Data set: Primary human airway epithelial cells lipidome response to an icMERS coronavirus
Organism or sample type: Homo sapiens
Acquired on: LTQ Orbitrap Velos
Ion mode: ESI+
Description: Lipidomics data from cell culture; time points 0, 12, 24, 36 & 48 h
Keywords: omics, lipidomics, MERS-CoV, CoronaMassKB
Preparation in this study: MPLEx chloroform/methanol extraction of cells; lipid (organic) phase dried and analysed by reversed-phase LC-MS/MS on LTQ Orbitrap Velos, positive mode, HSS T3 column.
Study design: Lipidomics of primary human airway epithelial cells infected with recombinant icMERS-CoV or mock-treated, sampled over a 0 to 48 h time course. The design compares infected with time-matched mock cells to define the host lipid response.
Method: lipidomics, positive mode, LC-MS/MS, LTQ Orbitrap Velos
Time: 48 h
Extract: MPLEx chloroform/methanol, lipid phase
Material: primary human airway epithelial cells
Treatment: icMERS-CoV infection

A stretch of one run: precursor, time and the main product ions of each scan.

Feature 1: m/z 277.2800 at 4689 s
# m/z  intensité
132.1391  375
146.1269  1000
146.8283  34
203.0699  32
217.2417  28
219.1430  26
235.1727  38
249.2140  20
259.2046  105
260.2308  36

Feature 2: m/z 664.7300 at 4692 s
# m/z  intensité
311.3080  20
352.4355  122
353.4272  22
551.3916  29
552.3995  136
607.4691  117
608.4936  1000
629.5817  31
646.8186  372
647.8008  211

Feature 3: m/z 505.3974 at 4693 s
# m/z  intensité
123.1301  42
281.1646  75
283.0826  166
299.3122  30
321.2109  39
355.1739  37
357.3253  27
364.4309  97
375.4235  40
379.4374  33
386.2809  27
393.4602  46
401.3204  42
405.3008  45
417.2060  87
418.1622  28
419.3333  30
420.1208  44
421.1783  47
424.9116  29
429.3784  51
431.3778  43
433.0676  45
443.2755  30
445.1696  164
447.3233  169
449.0408  52
459.4107  39
460.3824  40
463.3246  96
469.5755  81
470.4554  40
477.4922  50
487.4429  1000
488.4111  213
497.1059  153

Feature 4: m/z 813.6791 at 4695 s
# m/z  intensité
184.0904  1000
185.1283  30
208.0699  44
390.4041  20
606.6646  37
628.7012  26
726.7714  34
728.6270  26
753.7866  32
754.7739  73
755.7501  24
795.8165  363
796.7507  29

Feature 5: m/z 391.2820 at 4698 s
# m/z  intensité
71.0616  136
113.0297  283
148.9763  842
166.9455  165
260.0800  31
261.1158  212
277.9622  22
279.1202  1000
279.8631  27
373.2373  30

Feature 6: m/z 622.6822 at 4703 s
# m/z  intensité
562.6201  78
579.1937  39
586.5534  42
587.4892  32
604.7111  1000
605.6223  148

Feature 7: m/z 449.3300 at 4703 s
# m/z  intensité
86.1145  64
141.0844  389
142.1266  311
143.1602  84
150.0651  41
281.3105  46
289.2872  139
290.2760  510
291.1245  648
292.2111  45
295.0458  37
307.2767  50
308.2180  209
309.1855  261
327.2661  41
331.1193  58
337.4200  63
345.3387  38
347.3386  82
348.4298  100
350.3662  49
361.3461  105
365.2133  61
373.1119  99
387.7697  41
389.1808  484
390.3268  60
391.3209  132
393.1367  77
405.2918  75
406.1451  122
407.3372  95
413.3122  171
431.3061  1000
432.2593  242
433.0854  247

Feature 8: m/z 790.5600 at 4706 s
# m/z  intensité
184.0264  78
185.0890  27
576.7476  23
605.6777  1000
649.7355  21
747.7745  32
771.9642  20
772.8793  45
773.7985  31

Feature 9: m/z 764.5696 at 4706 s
# m/z  intensité
95.0863  52
102.1272  630
115.1128  57
120.9657  127
184.0723  1000
185.0760  278
186.0767  224
187.0566  48
195.0881  58
256.8884  51
260.7439  60
271.2657  57
339.3805  143
377.0089  67
379.9569  53
401.4428  62
461.5080  51
506.5678  73
554.9256  58
605.6770  64
606.8212  64
685.6869  53

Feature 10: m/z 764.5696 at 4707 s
# m/z  intensité
184.1038  365
451.4218  116
510.6220  100
561.0061  106
578.7075  129
579.8314  158
605.7434  459
610.8227  283
618.8447  159
623.4913  278
627.4980  143
633.8746  349
634.9568  192
637.3682  139
640.7261  496
641.7260  121
663.2706  277
665.2303  100
666.5756  142
679.6294  177
704.5680  658
705.6179  758
706.5367  166
707.5857  150
708.8512  186
718.8788  164
719.7344  108
721.3931  874
722.3663  174
728.6447  180
729.6855  126
736.2286  100
746.1536  712
746.8518  1000
747.7960  616
756.1882  115

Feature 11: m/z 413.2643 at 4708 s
# m/z  intensité
129.1140  21
171.1340  18
213.1817  11
239.1083  14
255.2264  64
265.0940  16
268.2432  12
269.2460  35
273.2766  15
281.2975  13
297.2836  14
299.2838  15
301.1270  352
302.2871  46
307.2357  13
313.1393  56
325.2704  22
327.3188  13
328.1869  13
339.2784  16
343.3155  14
353.2059  105
354.1424  16
355.1627  41
356.2638  30
357.3689  16
367.3807  13
368.2139  11
369.2467  27
370.1480  26
371.3876  30
377.3121  22
394.4331  34
395.2835  312
396.1902  66
413.2693  1000

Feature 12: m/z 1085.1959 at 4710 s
# m/z  intensité
138.9054  61
184.0723  1000
200.8607  60
234.0327  56
260.7592  57
304.9392  68
355.8766  57
370.7737  71
384.7812  74
474.8573  73
547.6785  60
625.0413  63
794.5645  59
891.5855  64
956.6959  62
1085.1901  352
